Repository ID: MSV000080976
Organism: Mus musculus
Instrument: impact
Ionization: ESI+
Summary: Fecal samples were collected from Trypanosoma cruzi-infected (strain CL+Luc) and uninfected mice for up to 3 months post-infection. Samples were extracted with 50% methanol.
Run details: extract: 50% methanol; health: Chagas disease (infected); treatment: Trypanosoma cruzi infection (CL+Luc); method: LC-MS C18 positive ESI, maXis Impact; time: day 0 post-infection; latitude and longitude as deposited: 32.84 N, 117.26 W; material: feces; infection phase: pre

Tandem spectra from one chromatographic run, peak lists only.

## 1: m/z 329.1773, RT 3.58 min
86.1019: 10
110.0691: 11
119.0899: 9
121.0691: 11
123.0491: 28
124.0815: 15
130.0708: 10
149.0637: 86
151.0556: 30
152.0746: 100
154.0922: 9
161.0632: 36
170.0857: 59
181.0993: 9
225.0959: 9
259.1164: 28
282.1477: 33
295.0997: 10

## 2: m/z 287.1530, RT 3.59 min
84.0850: 2
92.0553: 6
107.0892: 2
108.0493: 11
110.0751: 3
123.0847: 2
130.0678: 3
156.0160: 3
157.0888: 3
157.1079: 2
158.0631: 5
159.0945: 2
213.1109: 2
215.1290: 64
216.1352: 3
285.1294: 2
285.1650: 4
287.1498: 100

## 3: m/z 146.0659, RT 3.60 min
89.0437: 8
90.0526: 6
91.0587: 100
92.0632: 6
117.0614: 65
118.0699: 77
119.0715: 11
146.0659: 5

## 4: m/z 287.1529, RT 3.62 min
92.0532: 1
108.0491: 1
110.0740: 1
119.0912: 1
130.0681: 1
134.1005: 1
136.0798: 1
145.1064: 1
151.0775: 1
156.0154: 1
157.0877: 1
158.0635: 3
215.0438: 1
215.1288: 67
216.1316: 6
217.1374: 1
239.1562: 1
287.1494: 100

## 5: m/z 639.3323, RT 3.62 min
116.0750: 32
120.0846: 21
218.1057: 28
236.1159: 27
263.1422: 100
264.1457: 16
265.1575: 33
279.1371: 31
293.1522: 33
295.1676: 53
313.1789: 57
323.1624: 42
331.1894: 48
341.1738: 35
349.1989: 16
359.1836: 24
440.2199: 22
470.2304: 24

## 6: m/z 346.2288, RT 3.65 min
84.0850: 4
85.0334: 62
86.0355: 3
86.1012: 4
95.0898: 3
97.1061: 9
110.0767: 3
111.1212: 6
121.1058: 4
139.1155: 32
144.1057: 16
145.1071: 3
157.1257: 9
241.1467: 100
242.1508: 7
287.1505: 4
344.2071: 3
346.2250: 62

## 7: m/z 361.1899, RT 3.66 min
84.0868: 3
86.1020: 7
93.0752: 4
105.0758: 3
110.0755: 4
120.0850: 3
121.0715: 4
130.0846: 3
131.0910: 3
136.0784: 3
143.0906: 3
149.0637: 6
161.0653: 3
188.0752: 3
209.1295: 3
289.1646: 100
290.1693: 13
361.1855: 86

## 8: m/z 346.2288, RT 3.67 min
84.0851: 5
85.0336: 100
95.0901: 8
97.0688: 4
97.1054: 15
111.1197: 7
121.1055: 5
139.1156: 45
144.1061: 17
145.1065: 4
157.1259: 12
239.1307: 7
241.1469: 93
242.1257: 4
242.1510: 10
327.1028: 5
344.2086: 5
346.2261: 59

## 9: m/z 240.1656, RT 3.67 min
69.0363: 4
79.0595: 5
81.0750: 14
83.0541: 53
91.0568: 5
93.0745: 6
95.0910: 12
105.0497: 5
105.0756: 5
107.0554: 4
107.0902: 6
109.0687: 6
121.1049: 6
123.1212: 36
134.0992: 8
137.1370: 9
139.1161: 100
167.1110: 23

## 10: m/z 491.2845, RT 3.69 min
70.0695: 7
84.0861: 15
98.1014: 17
110.0764: 9
116.0751: 29
120.0850: 53
136.0790: 11
145.0650: 100
146.0703: 9
156.0787: 9
159.0962: 11
171.1532: 27
199.1470: 95
200.1514: 10
227.1410: 29
263.1415: 30
264.1206: 11
491.2881: 7

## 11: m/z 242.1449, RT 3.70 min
69.0395: 7
81.0744: 3
83.0545: 62
84.0594: 3
84.0845: 2
93.0746: 2
110.0737: 3
112.0798: 5
119.0913: 3
121.1071: 3
123.1212: 3
139.1160: 100
140.0760: 3
140.1188: 6
142.0720: 3
158.0871: 2
167.1110: 19
170.0625: 12

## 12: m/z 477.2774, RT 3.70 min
86.1020: 6
101.0762: 4
116.0751: 30
120.0852: 37
121.0881: 3
126.0262: 5
142.1269: 4
147.1209: 5
175.1174: 5
187.1479: 100
188.1506: 11
193.1266: 6
215.1427: 30
216.1459: 4
263.1425: 34
264.1461: 6
354.2307: 12
362.2109: 3

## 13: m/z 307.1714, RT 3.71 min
110.0751: 4
124.0790: 11
126.0956: 10
136.0802: 64
137.0824: 5
138.0957: 54
139.0990: 5
145.1056: 4
152.0748: 10
162.0592: 5
164.0746: 100
165.0786: 8
166.0893: 6
174.0698: 4
176.0820: 4
228.0506: 24
229.0592: 13
241.2003: 5

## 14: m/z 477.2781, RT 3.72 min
85.0338: 2
86.1014: 7
101.0755: 4
116.0751: 35
117.0775: 2
120.0854: 46
121.0888: 3
126.0258: 3
142.1273: 5
143.1223: 4
147.1201: 2
187.1481: 100
188.1508: 11
215.1426: 26
216.1459: 3
263.1421: 29
264.1450: 6
354.2291: 6

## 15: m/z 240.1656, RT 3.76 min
79.0588: 15
81.0754: 53
83.0545: 13
93.0746: 16
95.0906: 45
105.0735: 16
107.0903: 15
109.1064: 12
119.0898: 18
121.1055: 26
123.0863: 11
123.1207: 100
135.1197: 14
137.1382: 34
139.1163: 14
147.1213: 10
165.1322: 15
172.0978: 12

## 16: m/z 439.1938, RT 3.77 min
86.1004: 16
110.0746: 18
120.0851: 25
136.0804: 35
137.0636: 100
185.1692: 17
201.0579: 52
203.0737: 26
229.1583: 27
244.0641: 33
265.0895: 21
291.0667: 27
323.0953: 32
351.0908: 20
380.1139: 22
422.1621: 80
423.1642: 40
439.1931: 33

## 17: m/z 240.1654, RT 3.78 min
69.0755: 10
79.0597: 11
81.0745: 46
93.0752: 22
95.0897: 26
105.0481: 7
105.0731: 10
107.0895: 17
109.0679: 14
109.1046: 14
119.0908: 12
121.1037: 16
123.1211: 100
135.1186: 9
137.1374: 19
138.0947: 12
167.1112: 8
172.0917: 9

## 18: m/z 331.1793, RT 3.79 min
105.0720: 2
107.0888: 2
119.0886: 3
131.0914: 2
135.0845: 2
137.1005: 2
145.1046: 4
157.1059: 2
163.1169: 2
173.1386: 2
191.1098: 2
239.1804: 2
259.1545: 100
259.2080: 2
260.1566: 10
269.1944: 6
287.2046: 5
331.1753: 87

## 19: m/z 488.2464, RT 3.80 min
86.1005: 22
110.0749: 12
116.0753: 16
120.0847: 24
122.0637: 14
138.0616: 19
145.0652: 30
155.1217: 18
159.0960: 17
166.0539: 100
199.1836: 15
206.1203: 30
233.1312: 23
243.0917: 19
243.1369: 15
295.1703: 15
303.1728: 13
320.1962: 18

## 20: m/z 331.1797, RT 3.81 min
133.1057: 5
137.1005: 6
143.0908: 4
145.1046: 6
147.1199: 4
157.1051: 4
159.1204: 6
171.1196: 4
185.1352: 4
211.1519: 8
241.1966: 9
251.1839: 14
259.1544: 100
259.2078: 5
260.1579: 12
269.1937: 20
287.2033: 14
331.1761: 96

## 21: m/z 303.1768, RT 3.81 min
93.0755: 9
95.0889: 6
105.0745: 7
107.0897: 7
120.0859: 7
121.1018: 7
124.0802: 38
131.0894: 6
133.1063: 5
134.1016: 8
135.1188: 6
136.1170: 5
138.0955: 17
145.1061: 7
163.1160: 9
180.1058: 100
181.1090: 8
191.1073: 5

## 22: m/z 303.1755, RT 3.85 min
95.0890: 8
105.0723: 10
109.1045: 9
110.0757: 6
121.0994: 7
124.0786: 15
131.0887: 6
135.1216: 12
138.0954: 10
144.1074: 7
144.1396: 11
145.1038: 6
159.1174: 7
161.1390: 7
180.1053: 100
181.1092: 6
191.1115: 8
255.1125: 12

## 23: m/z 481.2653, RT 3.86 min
85.0335: 34
126.0261: 49
144.1059: 13
148.0798: 12
149.1358: 16
167.1460: 14
180.1061: 9
213.1536: 8
225.1646: 14
231.1629: 28
269.1776: 18
297.1711: 8
302.1442: 19
320.1536: 9
355.2626: 15
356.2455: 90
357.2477: 24
481.2593: 100

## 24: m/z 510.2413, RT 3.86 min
86.1005: 10
120.0846: 7
148.0087: 5
157.9921: 10
180.1057: 10
184.0773: 7
188.0395: 8
215.1291: 14
260.0581: 21
273.1693: 21
286.0758: 7
318.1002: 7
331.2108: 14
357.2277: 49
358.2300: 8
376.1425: 13
434.1828: 9
510.2342: 100

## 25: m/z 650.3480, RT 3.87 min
100.0792: 13
116.0749: 12
120.0844: 11
213.1618: 14
229.1168: 8
247.1324: 100
248.1334: 12
250.1305: 8
257.1181: 6
263.1425: 31
264.1435: 7
274.1427: 15
342.2046: 13
360.2151: 58
370.2021: 9
388.2102: 26
389.2114: 8
535.2810: 13

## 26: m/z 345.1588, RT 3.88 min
81.0751: 6
95.0908: 7
116.0743: 6
131.0897: 6
147.1197: 8
159.0955: 8
159.1226: 6
166.0902: 12
184.1007: 9
273.1336: 100
274.1385: 12
281.0953: 7
287.1492: 20
291.0804: 6
299.1054: 9
309.0895: 10
327.1032: 10
345.1540: 94

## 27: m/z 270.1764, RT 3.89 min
79.0598: 63
81.0757: 30
91.0595: 31
93.0751: 100
97.0684: 24
105.0761: 28
107.0898: 80
117.0739: 19
121.1059: 20
131.0891: 23
133.1053: 99
135.1212: 79
149.1370: 71
151.1154: 67
153.1317: 78
159.1213: 42
177.1307: 57
195.1423: 19

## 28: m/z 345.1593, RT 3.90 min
95.0919: 8
119.0907: 7
123.1225: 8
133.1061: 8
137.0667: 6
137.1365: 17
145.1063: 9
151.1173: 7
161.1351: 7
166.0898: 16
184.0970: 7
273.1337: 89
274.1375: 7
287.1491: 12
299.1086: 8
309.0888: 12
327.1024: 10
345.1544: 100

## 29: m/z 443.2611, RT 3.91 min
86.1015: 2
102.0962: 1
107.0538: 16
108.0566: 2
110.0764: 1
130.1268: 23
131.1300: 2
136.0796: 1
149.0639: 5
156.0779: 1
206.1214: 100
207.1238: 15
277.1943: 8
278.1780: 22
279.1815: 4
295.2045: 35
296.2084: 7
443.2562: 5

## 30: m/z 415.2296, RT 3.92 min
72.0862: 10
86.1021: 6
107.0536: 26
120.0861: 7
137.0638: 79
138.0673: 7
143.1207: 5
149.0648: 10
179.0747: 10
220.1367: 100
221.1402: 12
237.1632: 51
238.1680: 10
250.1470: 81
251.1514: 14
267.1729: 48
268.1744: 10
413.2553: 5

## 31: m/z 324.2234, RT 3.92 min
86.1019: 34
91.0586: 27
105.0742: 48
107.0539: 10
107.0904: 13
109.0691: 21
119.0896: 17
131.0894: 29
132.1047: 16
133.1052: 100
134.1090: 10
147.1205: 39
149.0999: 28
151.0790: 14
151.1149: 14
157.1049: 11
175.1154: 26
193.1272: 16

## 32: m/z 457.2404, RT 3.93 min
86.1009: 5
107.0538: 16
125.1122: 4
126.0957: 29
130.0903: 4
143.1222: 16
144.1062: 29
149.0654: 4
199.1847: 5
206.1213: 100
207.1242: 17
229.1588: 13
291.1733: 15
292.1581: 18
293.1618: 5
309.1841: 45
310.1865: 8
457.2345: 4

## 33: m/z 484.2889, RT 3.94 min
107.0536: 9
110.0753: 7
114.0953: 5
156.0810: 7
171.1530: 5
205.1368: 4
206.1208: 100
207.1250: 13
277.1936: 19
278.1965: 4
312.1946: 4
318.2200: 44
319.2095: 12
320.2060: 3
336.2307: 40
337.2328: 8
438.2988: 5
482.2870: 5

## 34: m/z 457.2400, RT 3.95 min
70.0714: 6
86.1015: 12
107.0531: 21
126.0953: 33
143.1225: 12
144.1063: 28
148.1178: 7
149.0642: 8
192.1054: 7
206.1210: 100
207.1219: 15
229.1586: 18
251.1417: 27
291.1726: 12
292.1568: 21
293.1603: 6
309.1838: 46
310.1852: 12

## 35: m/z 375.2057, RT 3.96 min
95.0913: 4
109.1052: 5
121.1047: 4
131.0888: 5
133.1053: 4
135.1208: 4
137.0623: 10
145.1056: 5
146.0310: 5
147.0854: 5
153.1325: 6
171.1219: 4
196.0987: 5
273.1660: 6
294.2458: 4
303.1800: 95
304.1830: 12
375.2009: 100

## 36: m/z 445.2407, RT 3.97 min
72.0864: 7
89.1123: 1
114.0959: 1
137.0639: 72
138.0674: 7
151.0792: 2
179.0742: 14
180.0767: 2
249.1640: 2
250.1472: 100
251.1505: 18
252.1531: 1
267.1735: 71
268.1764: 12
269.1796: 1
445.2355: 7

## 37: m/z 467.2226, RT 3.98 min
86.1015: 1
110.0754: 13
111.0805: 1
137.0620: 1
145.1073: 1
156.0811: 19
157.0851: 1
184.0765: 1
242.0989: 1
244.0983: 1
330.1606: 1
378.0999: 1
406.1277: 1
408.1136: 1
421.1952: 1
452.1884: 2
453.1976: 1
467.2172: 100

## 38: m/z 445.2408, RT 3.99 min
72.0863: 7
114.0948: 1
122.0411: 1
137.0639: 77
138.0674: 6
151.0799: 1
179.0742: 14
180.0775: 2
206.1214: 1
249.1625: 2
250.1472: 100
251.1503: 16
252.1531: 2
267.1736: 64
268.1769: 11
445.2349: 7

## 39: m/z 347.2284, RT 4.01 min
105.0749: 11
107.0897: 11
131.0897: 12
145.1056: 24
147.1199: 15
157.1053: 19
159.1203: 27
161.1352: 22
171.1207: 11
173.1353: 11
203.1106: 13
228.0516: 19
253.1984: 11
265.1985: 12
273.1702: 100
311.2032: 13
329.2124: 16
345.1907: 64

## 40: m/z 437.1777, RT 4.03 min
89.0652: 9
107.0536: 12
136.0820: 6
147.1215: 6
181.0535: 11
206.1226: 15
256.1382: 10
263.0905: 7
274.1451: 6
275.1772: 12
310.1317: 8
349.0741: 9
366.0970: 8
378.0992: 100
379.1047: 22
420.1461: 43
421.1526: 9
437.1721: 12

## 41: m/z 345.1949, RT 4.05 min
105.0740: 1
131.0889: 2
145.1056: 1
147.1208: 1
159.1214: 1
215.1307: 2
273.1707: 100
274.1727: 12
275.1786: 1
309.0899: 1
329.2145: 1
345.1907: 83

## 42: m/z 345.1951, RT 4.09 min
215.1289: 2
273.1704: 100
274.1736: 11
275.1756: 1
345.1910: 85

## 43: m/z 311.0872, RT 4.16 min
92.0544: 19
93.0592: 2
108.0488: 35
110.0644: 2
125.0626: 2
127.0547: 3
141.0570: 3
154.0652: 9
155.0728: 8
156.0156: 38
156.0808: 100
157.0192: 2
157.0839: 6
173.0623: 8
218.0263: 8
230.0834: 4
245.1065: 11
311.0844: 19

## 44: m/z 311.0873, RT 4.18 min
92.0544: 21
93.0588: 2
108.0489: 38
110.0650: 3
125.0627: 3
127.0550: 3
141.0567: 4
154.0653: 12
155.0721: 8
156.0156: 38
156.0810: 100
157.0191: 2
157.0833: 6
173.0615: 6
218.0265: 8
230.0822: 6
245.1060: 13
311.0832: 17

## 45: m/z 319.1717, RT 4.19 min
106.0687: 7
108.0857: 8
124.0799: 10
132.0844: 5
134.0646: 23
135.0704: 8
136.0795: 13
148.0799: 100
149.0852: 11
150.0960: 8
164.0739: 11
166.0902: 59
167.0962: 5
176.0744: 19
178.0927: 4
194.0842: 63
195.0874: 5
259.1476: 6

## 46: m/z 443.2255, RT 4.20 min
116.0750: 4
117.0386: 5
120.0856: 4
131.0890: 4
137.0635: 11
145.0323: 29
147.1195: 4
159.0954: 8
159.1222: 6
163.0923: 8
177.0583: 100
178.0605: 10
181.0990: 6
215.1138: 4
225.1642: 4
248.1794: 6
250.1462: 16
267.1759: 14

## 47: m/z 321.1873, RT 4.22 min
83.0909: 16
105.0738: 12
108.0859: 67
123.0850: 10
126.0962: 31
136.0802: 66
148.0791: 61
150.0952: 91
151.0795: 100
152.0827: 17
164.0746: 13
166.0914: 49
168.1063: 64
176.0741: 12
178.0910: 27
194.0853: 47
196.1001: 25
233.1703: 13

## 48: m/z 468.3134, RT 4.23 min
95.0911: 4
110.0755: 64
111.0765: 5
112.0897: 4
124.0802: 4
137.0646: 4
147.1196: 4
156.0814: 100
157.0839: 11
166.0890: 4
180.1058: 26
181.1117: 6
213.1626: 4
344.1762: 19
345.1809: 10
422.3046: 6
466.2949: 16
468.3108: 55

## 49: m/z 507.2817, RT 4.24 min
85.0347: 10
107.0902: 8
121.1071: 9
126.0263: 28
133.1053: 7
137.0991: 7
144.1057: 14
159.1230: 8
175.1530: 15
203.1455: 13
221.1577: 35
222.1582: 7
381.2794: 10
382.2603: 70
383.2645: 25
435.2557: 12
436.2652: 7
507.2755: 100

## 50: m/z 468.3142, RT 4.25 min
86.1025: 5
110.0757: 54
124.0807: 10
125.1000: 5
145.1076: 5
147.1206: 6
156.0812: 89
157.0849: 8
180.1063: 61
181.1093: 8
187.1471: 5
188.1521: 6
344.1755: 15
345.1763: 8
420.2861: 6
422.3026: 15
466.2905: 16
468.3091: 100

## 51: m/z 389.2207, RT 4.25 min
121.1052: 9
133.1066: 10
137.0626: 9
145.1035: 9
161.0642: 24
197.1377: 9
203.0741: 8
221.0600: 9
225.0933: 9
253.0880: 23
267.1029: 10
283.0934: 8
285.1154: 29
317.1966: 55
318.1961: 8
331.2123: 9
371.2596: 8
389.2164: 100

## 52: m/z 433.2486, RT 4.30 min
95.0910: 3
119.0902: 3
124.0453: 2
130.0701: 2
139.1160: 2
145.1039: 3
159.0954: 4
159.1208: 3
170.0652: 3
173.1373: 3
247.0888: 3
255.2145: 2
303.1845: 2
351.1819: 2
353.2454: 2
361.2225: 100
362.2243: 18
363.2341: 2

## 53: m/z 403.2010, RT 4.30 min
109.1062: 3
120.0872: 5
121.1068: 4
131.0895: 4
133.1056: 5
149.0647: 6
155.0871: 4
159.1228: 4
161.0635: 3
273.1716: 13
287.2108: 3
311.1021: 6
331.1754: 97
332.1799: 21
333.1835: 3
345.1903: 11
371.1175: 4
403.1969: 100

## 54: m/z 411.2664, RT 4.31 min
85.0336: 71
123.0484: 100
124.0503: 6
131.0766: 6
137.0643: 8
144.1076: 15
145.0309: 11
145.1036: 6
147.0482: 17
149.0645: 23
163.0799: 20
177.0585: 22
221.1573: 23
249.1517: 80
250.1571: 14
267.1640: 8
351.1837: 18
409.2209: 7

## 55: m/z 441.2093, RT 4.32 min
117.0382: 4
145.0326: 32
146.0360: 4
149.0634: 4
177.0586: 100
178.0620: 11
179.0633: 1
248.1310: 2
265.1576: 9
266.1608: 2

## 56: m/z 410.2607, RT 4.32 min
85.0333: 67
123.0487: 89
124.0525: 10
137.0632: 12
144.1058: 17
145.0320: 5
145.1051: 5
147.0487: 11
149.0645: 19
163.0790: 21
177.0604: 13
221.1580: 25
249.1518: 92
250.1547: 11
267.1635: 6
351.1832: 23
352.1865: 5
410.2566: 100

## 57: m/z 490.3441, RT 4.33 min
85.0335: 11
86.1013: 8
109.1063: 6
116.0753: 7
120.0844: 16
135.1218: 5
147.1211: 5
184.0793: 5
185.1701: 6
186.1159: 5
213.1651: 8
233.1689: 5
247.2138: 5
275.2044: 9
293.2158: 17
294.2204: 5
345.1513: 9
490.3397: 100

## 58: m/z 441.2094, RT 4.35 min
117.0384: 5
145.0326: 36
146.0358: 3
149.0631: 4
177.0585: 100
178.0620: 12
248.1320: 2
251.1825: 1
265.1583: 7
266.1616: 2
269.1946: 3
315.1966: 1

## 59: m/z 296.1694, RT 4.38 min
96.0836: 19
110.0650: 52
124.0797: 100
125.0873: 37
126.0944: 13
136.0792: 34
164.0748: 45
180.1063: 18
211.1258: 47
212.1318: 27
225.1414: 15
269.1326: 16
270.1376: 18
271.1460: 23
283.1481: 17
284.1558: 11
285.1621: 83
286.1681: 15

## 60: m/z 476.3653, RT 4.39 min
85.0336: 9
120.0863: 3
131.0747: 4
133.1051: 3
147.1210: 4
156.0814: 3
159.1205: 4
161.1398: 3
162.1177: 3
187.1521: 3
279.2358: 4
351.1877: 4
369.2032: 3
399.1215: 3
405.2485: 100
406.2515: 17
419.2642: 3
476.3615: 34

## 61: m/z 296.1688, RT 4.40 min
96.0847: 18
107.0541: 14
110.0649: 45
124.0800: 100
125.0875: 56
136.0789: 21
164.0757: 35
180.1044: 14
211.1258: 45
212.1364: 12
224.1372: 10
225.1417: 19
269.1277: 15
270.1469: 12
271.1469: 13
283.1477: 13
285.1628: 79
286.1678: 12

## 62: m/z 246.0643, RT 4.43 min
115.0600: 4
145.0693: 4
154.0694: 4
156.0869: 2
159.0322: 3
166.0692: 5
167.0770: 5
182.0639: 14
184.0802: 5
194.0643: 7
200.0559: 4
204.0508: 5
212.0731: 9
213.0788: 4
228.0508: 100
229.0536: 11
230.0495: 5
246.0610: 5

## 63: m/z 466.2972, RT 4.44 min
110.0757: 42
133.1050: 13
146.0998: 11
147.1196: 11
156.0803: 39
161.1372: 11
173.1362: 10
271.2078: 12
297.1237: 12
305.1893: 9
343.1690: 12
369.2440: 10
420.2885: 38
421.2886: 14
422.3029: 18
464.2285: 9
464.3083: 16
466.2932: 100

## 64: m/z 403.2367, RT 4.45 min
273.1706: 2
331.2119: 100
332.2151: 17
333.2177: 2
403.2326: 79

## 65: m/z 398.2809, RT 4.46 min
93.0767: 5
95.0918: 3
103.0805: 30
117.0967: 6
119.0916: 4
131.0741: 100
132.0787: 5
135.0865: 5
135.1202: 5
147.0832: 3
175.0802: 4
175.1364: 4
201.1302: 3
263.0853: 4
281.0879: 4
309.0803: 3
331.2119: 40
361.2862: 5

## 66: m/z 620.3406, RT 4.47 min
206.1213: 64
277.1941: 51
373.1787: 100
374.1811: 17
454.2725: 45
455.2677: 16
464.2209: 53
465.2268: 51
466.2347: 79
467.2427: 38
468.2509: 23
472.2824: 39
473.2835: 12
496.2452: 14
540.0067: 20
589.3038: 29
591.3191: 26
620.3322: 14

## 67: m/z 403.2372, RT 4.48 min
273.1709: 2
331.2117: 100
332.2152: 17
333.2168: 2
403.2329: 74

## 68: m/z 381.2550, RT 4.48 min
59.0559: 7
103.0798: 22
105.0764: 5
107.0916: 6
110.0746: 4
117.0953: 8
121.1060: 6
131.0746: 100
132.0788: 9
145.1069: 4
157.1048: 4
175.1214: 4
213.1299: 9
231.1400: 4
287.1063: 11
315.1019: 7
347.1237: 10
379.2621: 4

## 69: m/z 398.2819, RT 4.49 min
85.0335: 3
85.0690: 3
103.0795: 22
105.0740: 2
117.0943: 4
120.0891: 2
121.0677: 2
131.0745: 100
132.0785: 9
133.1070: 3
135.0837: 3
175.1387: 5
189.1147: 3
331.2113: 41
346.2705: 2
364.2882: 3
381.3154: 3
396.2511: 2

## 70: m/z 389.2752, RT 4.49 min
95.0915: 16
131.0898: 14
133.1052: 18
135.1201: 13
143.0897: 14
145.1057: 21
147.1211: 15
157.1039: 20
159.1204: 25
183.1194: 17
197.1362: 17
199.1503: 13
211.1533: 26
225.1668: 21
335.2403: 22
353.2498: 100
354.2539: 24
371.2588: 41

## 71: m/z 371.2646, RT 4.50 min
95.0899: 46
105.0738: 27
107.0897: 32
119.0903: 42
121.1053: 26
133.1058: 27
145.1058: 49
147.1208: 50
157.1071: 32
159.1207: 34
161.1365: 33
173.1363: 32
199.1530: 27
211.1509: 51
247.1738: 42
353.2499: 100
355.2665: 57
371.2610: 32

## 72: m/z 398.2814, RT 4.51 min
59.0572: 3
73.0345: 2
85.0333: 3
85.0682: 2
93.0754: 3
103.0805: 30
105.0749: 4
117.0962: 6
119.0903: 3
131.0747: 100
132.0786: 6
133.1053: 3
135.0833: 5
189.1158: 4
221.1579: 2
252.2001: 2
331.2119: 55
364.2835: 2

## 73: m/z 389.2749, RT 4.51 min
95.0893: 23
105.0744: 15
119.0888: 17
133.1049: 21
143.0894: 16
145.1048: 25
147.1217: 30
157.1049: 38
159.1215: 34
185.1364: 20
197.1373: 17
199.1528: 20
211.1513: 31
270.2007: 16
335.2404: 29
353.2508: 100
354.2549: 23
371.2598: 45

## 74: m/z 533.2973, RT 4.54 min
85.0341: 15
126.0263: 30
129.1061: 8
130.0915: 8
144.1071: 13
147.1179: 12
211.1500: 9
229.1611: 9
247.1733: 25
337.2520: 10
372.1863: 10
407.2927: 15
408.2776: 51
409.2813: 18
483.3620: 23
501.3706: 19
519.3806: 14
533.2921: 100
